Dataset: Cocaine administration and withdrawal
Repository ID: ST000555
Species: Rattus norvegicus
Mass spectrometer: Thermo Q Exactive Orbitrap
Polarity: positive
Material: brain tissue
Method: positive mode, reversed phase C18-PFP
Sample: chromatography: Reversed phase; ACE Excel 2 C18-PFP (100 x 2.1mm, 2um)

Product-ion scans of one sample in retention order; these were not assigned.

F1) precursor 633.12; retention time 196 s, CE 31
# Intense (over 20%)
559.34	588.13	592.39	595.93	596.66	601.62	602.23	605.86	607.17	610.22

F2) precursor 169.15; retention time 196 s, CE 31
# Intense (over 20%)
150.10	151.10
# Moderate (5 to 20%)
141.13
# Faint (up to 5%)
123.14	137.05

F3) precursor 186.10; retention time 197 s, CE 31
# Intense (over 20%)
110.02	140.16	167.05	168.23	169.07
# Moderate (5 to 20%)
123.06	139.12	141.05	157.08	169.99

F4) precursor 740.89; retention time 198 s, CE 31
# Intense (over 20%)
515.27	619.07	623.98	632.80	660.60	668.63	673.58	677.31	682.32	682.99

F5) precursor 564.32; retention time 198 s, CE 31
# Intense (over 20%)
547.20

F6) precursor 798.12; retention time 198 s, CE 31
# Intense (over 20%)
568.67	605.47	607.32	679.39	706.22	707.22	717.29	735.71	760.17	760.88

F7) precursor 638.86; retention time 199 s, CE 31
# Intense (over 20%)
568.68	595.02	599.39	605.32	606.04	608.22	611.32	612.87	617.30	625.27

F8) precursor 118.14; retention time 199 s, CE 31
# Intense (over 20%)
72.07

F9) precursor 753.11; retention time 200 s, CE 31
# Intense (over 20%)
612.81	613.45	621.79	622.44	631.00	678.34	679.00	687.32
# Moderate (5 to 20%)
673.56	688.00

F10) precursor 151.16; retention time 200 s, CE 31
# Intense (over 20%)
123.06	124.17
# Faint (up to 5%)
107.15

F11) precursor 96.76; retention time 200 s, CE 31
# Intense (over 20%)
55.08	69.17	79.10
# Moderate (5 to 20%)
67.15	68.21

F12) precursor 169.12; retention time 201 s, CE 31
# Intense (over 20%)
150.16	151.11
# Moderate (5 to 20%)
137.00	141.14
# Faint (up to 5%)
123.23

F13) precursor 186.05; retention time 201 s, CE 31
# Intense (over 20%)
110.06	139.08	140.11	167.04	168.28	169.05
# Moderate (5 to 20%)
123.22	141.02	157.09	170.05

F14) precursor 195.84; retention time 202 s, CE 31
# Intense (over 20%)
163.94
# Moderate (5 to 20%)
177.06	178.05
# Faint (up to 5%)
151.09	179.12

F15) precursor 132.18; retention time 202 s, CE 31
# Intense (over 20%)
86.19

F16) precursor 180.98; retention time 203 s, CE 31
# Intense (over 20%)
133.14	134.14	135.08	148.94	163.10
# Moderate (5 to 20%)
152.07	162.07
# Faint (up to 5%)
105.15	132.15	153.06

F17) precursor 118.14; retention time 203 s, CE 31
# Intense (over 20%)
72.08

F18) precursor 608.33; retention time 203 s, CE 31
# Intense (over 20%)
591.20
# Faint (up to 5%)
309.20	397.25	503.26	547.34

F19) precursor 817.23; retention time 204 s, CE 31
# Intense (over 20%)
319.19	387.15	447.18	583.35	758.63	799.63
# Moderate (5 to 20%)
649.11	657.89	696.56	759.61

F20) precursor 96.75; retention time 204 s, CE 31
# Intense (over 20%)
55.08	69.03	79.07
# Faint (up to 5%)
67.10

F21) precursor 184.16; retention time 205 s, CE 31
# Intense (over 20%)
166.14
# Moderate (5 to 20%)
165.33
# Faint (up to 5%)
98.16	126.11	155.06

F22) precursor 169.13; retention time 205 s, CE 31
# Intense (over 20%)
150.11	151.07
# Moderate (5 to 20%)
141.21
# Faint (up to 5%)
123.15	137.06

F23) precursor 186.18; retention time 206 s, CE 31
# Intense (over 20%)
110.10	123.17	167.05	168.18	169.01
# Moderate (5 to 20%)
139.15	140.17	151.23	157.17	170.08

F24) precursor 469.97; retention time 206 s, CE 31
# Intense (over 20%)
396.12	423.11	452.08
# Moderate (5 to 20%)
397.10	425.26	437.10	451.27	453.16
# Faint (up to 5%)
409.59	438.21

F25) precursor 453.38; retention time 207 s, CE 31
# Intense (over 20%)
435.35	436.33
# Moderate (5 to 20%)
209.16	210.23	226.21	336.21
# Faint (up to 5%)
337.26	417.36

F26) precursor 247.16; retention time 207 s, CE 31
# Intense (over 20%)
144.11	203.11
# Moderate (5 to 20%)
229.05
# Faint (up to 5%)
161.11	185.13	186.19

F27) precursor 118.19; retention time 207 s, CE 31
# Intense (over 20%)
72.09
# Faint (up to 5%)
100.08

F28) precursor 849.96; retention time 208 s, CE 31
# Intense (over 20%)
631.71	752.19	775.90	785.26	809.46	832.14
# Moderate (5 to 20%)
723.48	746.07	786.53	838.04

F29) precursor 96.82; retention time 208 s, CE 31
# Intense (over 20%)
55.14	69.07	79.11
# Faint (up to 5%)
66.96	97.19

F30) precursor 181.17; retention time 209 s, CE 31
# Intense (over 20%)
133.14	134.14	135.11
# Moderate (5 to 20%)
136.19
# Faint (up to 5%)
149.01	160.99	162.04	163.12

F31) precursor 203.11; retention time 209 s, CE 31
# Intense (over 20%)
159.12
# Moderate (5 to 20%)
156.09	160.23	185.14	186.18
# Faint (up to 5%)
142.98	161.12	174.67	184.12

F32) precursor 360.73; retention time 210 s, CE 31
# Intense (over 20%)
312.28	313.18	314.27	315.62	317.05	341.18	342.22	343.30
# Moderate (5 to 20%)
300.40	332.21

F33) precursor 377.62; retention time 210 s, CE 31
# Intense (over 20%)
135.15	136.29	268.21	269.30	333.21	334.18	335.28	346.24	358.23	360.41

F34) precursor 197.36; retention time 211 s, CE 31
# Intense (over 20%)
124.11	180.08
# Moderate (5 to 20%)
165.14	166.15	168.30	179.11	181.17
# Faint (up to 5%)
152.16	167.64	170.21

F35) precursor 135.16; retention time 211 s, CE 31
# Intense (over 20%)
89.12
# Moderate (5 to 20%)
107.18	135.09
# Faint (up to 5%)
106.47	117.07

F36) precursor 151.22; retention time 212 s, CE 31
# Intense (over 20%)
107.11	123.12
# Moderate (5 to 20%)
93.12	109.06	122.28	124.19	131.09	132.09	133.05

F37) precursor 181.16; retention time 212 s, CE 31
# Intense (over 20%)
133.16	134.13	135.13
# Moderate (5 to 20%)
149.01
# Faint (up to 5%)
132.18	161.02	162.02	163.05

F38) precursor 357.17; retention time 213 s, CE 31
# Intense (over 20%)
340.14	348.60

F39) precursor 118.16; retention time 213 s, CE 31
# Intense (over 20%)
72.07

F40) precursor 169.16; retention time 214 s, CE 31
# Intense (over 20%)
150.14	151.11
# Moderate (5 to 20%)
123.15	137.06	141.09
# Faint (up to 5%)
107.17	109.13

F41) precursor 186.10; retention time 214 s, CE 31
# Intense (over 20%)
110.11	123.14	157.09	167.03	168.21	169.03
# Moderate (5 to 20%)
139.12	140.11	151.24	170.09

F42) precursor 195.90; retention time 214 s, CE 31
# Intense (over 20%)
163.92
# Moderate (5 to 20%)
177.09	178.08

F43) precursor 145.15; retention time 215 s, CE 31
# Intense (over 20%)
85.10	127.06
# Moderate (5 to 20%)
86.11	99.16	103.17
# Faint (up to 5%)
98.20	101.05	126.12

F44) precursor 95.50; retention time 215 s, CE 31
# Intense (over 20%)
67.25	68.23
# Moderate (5 to 20%)
62.90	78.25	95.17
# Faint (up to 5%)
78.96

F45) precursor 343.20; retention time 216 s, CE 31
# Intense (over 20%)
134.16	135.15	209.19	210.12	221.16	222.15
# Moderate (5 to 20%)
192.16	220.10	325.21	326.17

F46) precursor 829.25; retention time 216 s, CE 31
# Intense (over 20%)
708.06	753.29	781.49	803.29	812.12
# Moderate (5 to 20%)
647.55	712.35	798.83	811.03	812.89

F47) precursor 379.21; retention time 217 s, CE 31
# Intense (over 20%)
362.17	370.68
# Faint (up to 5%)
273.47

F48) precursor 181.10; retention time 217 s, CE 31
# Intense (over 20%)
133.13	134.13	135.10	149.03
# Moderate (5 to 20%)
163.06
# Faint (up to 5%)
132.19	162.10

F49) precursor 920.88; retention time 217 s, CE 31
# Intense (over 20%)
823.40	853.26
# Moderate (5 to 20%)
500.24	785.88	852.61	854.56	890.96	891.63
# Faint (up to 5%)
827.11	847.15

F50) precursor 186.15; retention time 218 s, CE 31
# Intense (over 20%)
110.05	123.09	167.07	168.27	169.05
# Moderate (5 to 20%)
139.12	140.17	151.17	157.11	170.12

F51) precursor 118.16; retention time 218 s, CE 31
# Intense (over 20%)
72.09

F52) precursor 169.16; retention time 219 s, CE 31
# Intense (over 20%)
150.11	151.12
# Moderate (5 to 20%)
136.94	141.13
# Faint (up to 5%)
107.14	123.13	152.06

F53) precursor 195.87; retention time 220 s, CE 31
# Intense (over 20%)
163.90
# Moderate (5 to 20%)
178.10
# Faint (up to 5%)
177.09

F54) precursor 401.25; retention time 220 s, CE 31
# Intense (over 20%)
384.19	392.65
# Faint (up to 5%)
251.70	273.56	295.51

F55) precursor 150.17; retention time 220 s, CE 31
# Intense (over 20%)
107.13	121.03	122.11	123.10	131.07	132.09	133.12
# Moderate (5 to 20%)
130.07	150.20
# Faint (up to 5%)
104.04

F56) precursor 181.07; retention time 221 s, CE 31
# Intense (over 20%)
133.15	134.15	135.11	148.97
# Moderate (5 to 20%)
162.06	163.08
# Faint (up to 5%)
132.20	160.92

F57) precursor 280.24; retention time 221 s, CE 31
# Intense (over 20%)
234.23
# Moderate (5 to 20%)
207.25	235.23	236.21
# Faint (up to 5%)
219.23

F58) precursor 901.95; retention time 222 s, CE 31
# Intense (over 20%)
626.00	723.58	752.21	785.20	786.53	795.70	851.36	860.20	872.21	872.89

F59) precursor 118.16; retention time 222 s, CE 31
# Intense (over 20%)
72.10

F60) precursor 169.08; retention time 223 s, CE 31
# Intense (over 20%)
150.11	151.09
# Moderate (5 to 20%)
137.08	141.20
# Faint (up to 5%)
107.10	109.09	123.16

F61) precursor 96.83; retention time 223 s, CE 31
# Intense (over 20%)
55.17	69.05	79.15
# Moderate (5 to 20%)
67.07
# Faint (up to 5%)
96.78

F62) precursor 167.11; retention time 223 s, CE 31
# Intense (over 20%)
120.09	121.07	134.92	149.08	150.07
# Moderate (5 to 20%)
107.16	123.15	125.12	137.97	139.15

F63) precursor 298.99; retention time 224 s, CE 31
# Intense (over 20%)
150.12

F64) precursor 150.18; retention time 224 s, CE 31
# Intense (over 20%)
131.08	132.15
# Moderate (5 to 20%)
122.16	123.20	130.08	133.19	150.25
# Faint (up to 5%)
121.10	148.28

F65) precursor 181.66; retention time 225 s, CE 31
# Intense (over 20%)
133.16	134.14	135.11
# Moderate (5 to 20%)
149.00	163.09	164.08
# Faint (up to 5%)
136.14	150.01	161.97

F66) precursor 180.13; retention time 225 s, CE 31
# Intense (over 20%)
133.15	134.14	161.11	162.30	163.09
# Moderate (5 to 20%)
119.19	121.12	132.20	135.16
# Faint (up to 5%)
151.15

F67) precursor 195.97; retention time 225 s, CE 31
# Intense (over 20%)
164.00	179.13
# Moderate (5 to 20%)
163.34	177.06	178.05
# Faint (up to 5%)
133.17	151.06	154.17	161.18	167.07

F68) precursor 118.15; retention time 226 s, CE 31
# Intense (over 20%)
72.10

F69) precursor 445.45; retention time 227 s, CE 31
# Intense (over 20%)
428.26	436.65
# Moderate (5 to 20%)
251.66	273.67	295.44
# Faint (up to 5%)
221.13	229.68	339.52	392.65	414.73

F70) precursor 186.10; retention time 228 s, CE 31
# Intense (over 20%)
110.09	157.11	167.06	168.17	169.04
# Moderate (5 to 20%)
123.19	126.05	139.17	140.14	141.19

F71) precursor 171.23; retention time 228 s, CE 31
# Intense (over 20%)
89.08
# Moderate (5 to 20%)
72.14
# Faint (up to 5%)
153.09

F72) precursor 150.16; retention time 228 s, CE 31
# Intense (over 20%)
121.02	122.17	123.13	131.09	132.08	133.10
# Moderate (5 to 20%)
107.14	130.12	150.13

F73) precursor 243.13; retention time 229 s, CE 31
# Intense (over 20%)
172.10	198.10	200.07	226.05
# Moderate (5 to 20%)
173.18	199.21	201.12	216.07	225.25	243.11

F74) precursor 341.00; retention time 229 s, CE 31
# Intense (over 20%)
171.16

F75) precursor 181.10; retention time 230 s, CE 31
# Intense (over 20%)
133.10	134.12	135.12
# Moderate (5 to 20%)
148.99	163.08
# Faint (up to 5%)
132.21	162.04

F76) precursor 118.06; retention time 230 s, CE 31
# Intense (over 20%)
72.07

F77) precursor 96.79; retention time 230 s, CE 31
# Intense (over 20%)
69.19	79.07
# Moderate (5 to 20%)
55.09	67.19
# Faint (up to 5%)
68.08	97.15

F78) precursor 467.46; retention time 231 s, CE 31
# Intense (over 20%)
450.26	458.68
# Moderate (5 to 20%)
229.73	251.61	273.50	295.69	317.37	414.80
# Faint (up to 5%)
221.03	436.65

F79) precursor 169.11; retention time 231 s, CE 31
# Intense (over 20%)
150.14	151.10
# Moderate (5 to 20%)
123.18	136.97	141.17
# Faint (up to 5%)
107.11	109.12	152.17

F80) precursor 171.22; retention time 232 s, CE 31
# Intense (over 20%)
89.10
# Moderate (5 to 20%)
72.06	152.09	153.08
# Faint (up to 5%)
125.13	135.06

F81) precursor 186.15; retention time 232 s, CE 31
# Intense (over 20%)
110.08	123.21	157.13	167.08	168.20	169.04
# Moderate (5 to 20%)
139.09	140.11	149.16	158.10

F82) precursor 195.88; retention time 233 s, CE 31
# Intense (over 20%)
150.12	163.19	164.00	177.16
# Moderate (5 to 20%)
135.13	151.04	154.18	167.10	178.11	179.16

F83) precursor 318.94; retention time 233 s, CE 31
# Intense (over 20%)
188.24	260.08	272.14	273.22	277.29	288.14	299.15	300.18	301.25
# Moderate (5 to 20%)
275.35

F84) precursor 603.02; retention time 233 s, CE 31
# Intense (over 20%)
300.95	302.05	303.09
# Moderate (5 to 20%)
331.11	455.30	490.38	543.56	570.00	581.14	583.47

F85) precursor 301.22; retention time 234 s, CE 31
# Intense (over 20%)
133.18	134.12
# Moderate (5 to 20%)
271.21
# Faint (up to 5%)
132.35	135.10	270.22

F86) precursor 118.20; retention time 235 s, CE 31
# Intense (over 20%)
72.12

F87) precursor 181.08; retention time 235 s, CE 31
# Intense (over 20%)
133.16	134.15	135.09	148.98
# Moderate (5 to 20%)
162.09	163.09
# Faint (up to 5%)
132.16	152.18	161.17	164.20

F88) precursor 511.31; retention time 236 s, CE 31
# Intense (over 20%)
494.27
# Moderate (5 to 20%)
221.05	229.52	251.65	273.55	295.44	317.76	458.85	480.84
# Faint (up to 5%)
243.19

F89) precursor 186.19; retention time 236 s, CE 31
# Intense (over 20%)
110.07	140.18	167.10	168.23	169.05
# Moderate (5 to 20%)
123.19	139.16	141.02	151.13	157.09

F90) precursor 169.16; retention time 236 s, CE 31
# Intense (over 20%)
150.15	151.11
# Moderate (5 to 20%)
123.22	136.95	141.21
# Faint (up to 5%)
107.16	109.19	152.19

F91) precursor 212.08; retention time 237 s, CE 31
# Intense (over 20%)
149.15	177.12	179.03	183.10	193.14	194.00	195.09
# Moderate (5 to 20%)
166.05	169.11	180.07

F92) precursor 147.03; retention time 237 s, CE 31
# Intense (over 20%)
86.09	100.12	101.21	118.03	128.06	129.04
# Moderate (5 to 20%)
85.12	102.16	115.10	119.17

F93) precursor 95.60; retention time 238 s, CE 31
# Intense (over 20%)
62.97	67.24	68.02
# Moderate (5 to 20%)
78.31	81.12	95.23

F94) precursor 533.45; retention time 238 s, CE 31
# Intense (over 20%)
516.32
# Moderate (5 to 20%)
221.08	229.67	251.59	273.46	295.44	317.40	471.77	480.79	502.84

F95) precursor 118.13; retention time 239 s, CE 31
# Intense (over 20%)
72.09

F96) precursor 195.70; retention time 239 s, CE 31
# Intense (over 20%)
150.12	163.13	164.01
# Moderate (5 to 20%)
134.11	135.14	149.08	151.10	154.14	177.10	178.06

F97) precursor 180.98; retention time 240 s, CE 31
# Intense (over 20%)
133.15	134.15	135.09	148.98
# Moderate (5 to 20%)
162.08	163.12
# Faint (up to 5%)
123.07	132.18	152.08	160.98

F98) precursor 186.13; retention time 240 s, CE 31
# Intense (over 20%)
83.09	110.11	129.10	157.08	167.08	168.21	169.03
# Moderate (5 to 20%)
123.20	139.20	154.07

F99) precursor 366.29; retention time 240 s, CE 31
# Intense (over 20%)
320.30	321.28
# Moderate (5 to 20%)
264.26	292.20	293.31	305.25	322.30
# Faint (up to 5%)
246.23

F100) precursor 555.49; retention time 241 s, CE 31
# Intense (over 20%)
251.57	273.47	502.85	538.29
# Moderate (5 to 20%)
177.10	221.14	229.57	295.50	317.62	525.04

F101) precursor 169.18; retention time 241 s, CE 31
# Intense (over 20%)
136.96	150.15	151.10
# Moderate (5 to 20%)
123.19	141.13
# Faint (up to 5%)
107.11	109.21	140.31	152.07

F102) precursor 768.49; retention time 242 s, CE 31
# Intense (over 20%)
521.43	574.89	578.08	631.38	707.16	724.60
# Moderate (5 to 20%)
555.37	579.15	756.02	756.63

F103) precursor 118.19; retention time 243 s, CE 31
# Intense (over 20%)
72.10
# Faint (up to 5%)
91.10

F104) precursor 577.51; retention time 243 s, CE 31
# Intense (over 20%)
251.54	273.58	524.91	546.91	560.38
# Moderate (5 to 20%)
221.08	229.48	243.04	295.77	317.55

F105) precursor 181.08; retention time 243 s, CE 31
# Intense (over 20%)
133.18	134.13	135.12	148.96
# Moderate (5 to 20%)
162.03	163.07
# Faint (up to 5%)
123.08	132.32	152.14	160.95

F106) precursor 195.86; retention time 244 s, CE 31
# Intense (over 20%)
163.28	163.97
# Moderate (5 to 20%)
177.07
# Faint (up to 5%)
134.15	135.10	150.08	151.03	154.15	178.07	179.11

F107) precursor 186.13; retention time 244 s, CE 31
# Intense (over 20%)
110.11	167.05	168.22	169.02
# Moderate (5 to 20%)
123.26	139.12	140.16	143.06	149.09	157.18

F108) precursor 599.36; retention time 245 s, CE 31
# Intense (over 20%)
221.11	229.67	251.50	273.54	295.45	546.86	568.72	582.09	582.78
# Moderate (5 to 20%)
317.47

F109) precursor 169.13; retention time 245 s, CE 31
# Intense (over 20%)
137.01	141.24	150.09	151.10
# Moderate (5 to 20%)
123.24
# Faint (up to 5%)
107.09	109.21	140.26	152.17

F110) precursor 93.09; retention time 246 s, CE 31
# Intense (over 20%)
75.26	77.17	79.21
# Moderate (5 to 20%)
56.14	60.92	74.29

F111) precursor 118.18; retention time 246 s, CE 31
# Intense (over 20%)
72.10

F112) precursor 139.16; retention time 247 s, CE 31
# Intense (over 20%)
69.08	121.10
# Moderate (5 to 20%)
83.06	95.14	97.14	139.11
# Faint (up to 5%)
93.14	107.14	111.23

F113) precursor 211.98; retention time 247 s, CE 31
# Intense (over 20%)
195.09
# Moderate (5 to 20%)
193.10	194.26
# Faint (up to 5%)
119.21	151.10	160.16	179.06	180.18

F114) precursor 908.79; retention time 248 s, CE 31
# Intense (over 20%)
738.58	795.07	834.74	840.67
# Moderate (5 to 20%)
538.01	636.93	637.64	693.64	707.30	723.37

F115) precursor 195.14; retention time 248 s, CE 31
# Intense (over 20%)
134.16	135.10
# Moderate (5 to 20%)
133.25
# Faint (up to 5%)
163.02

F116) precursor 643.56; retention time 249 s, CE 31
# Intense (over 20%)
221.03	273.60	590.87	612.97	626.38
# Moderate (5 to 20%)
229.70	251.55	265.16	317.61	625.56

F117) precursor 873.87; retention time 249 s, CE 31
# Intense (over 20%)
679.59	707.16	725.66	736.09	762.22	805.96	829.79	830.42	848.97	849.59

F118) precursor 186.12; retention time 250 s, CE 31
# Intense (over 20%)
110.11	157.01	167.07	168.10	169.00
# Moderate (5 to 20%)
139.12	140.15	149.16	153.02	155.12
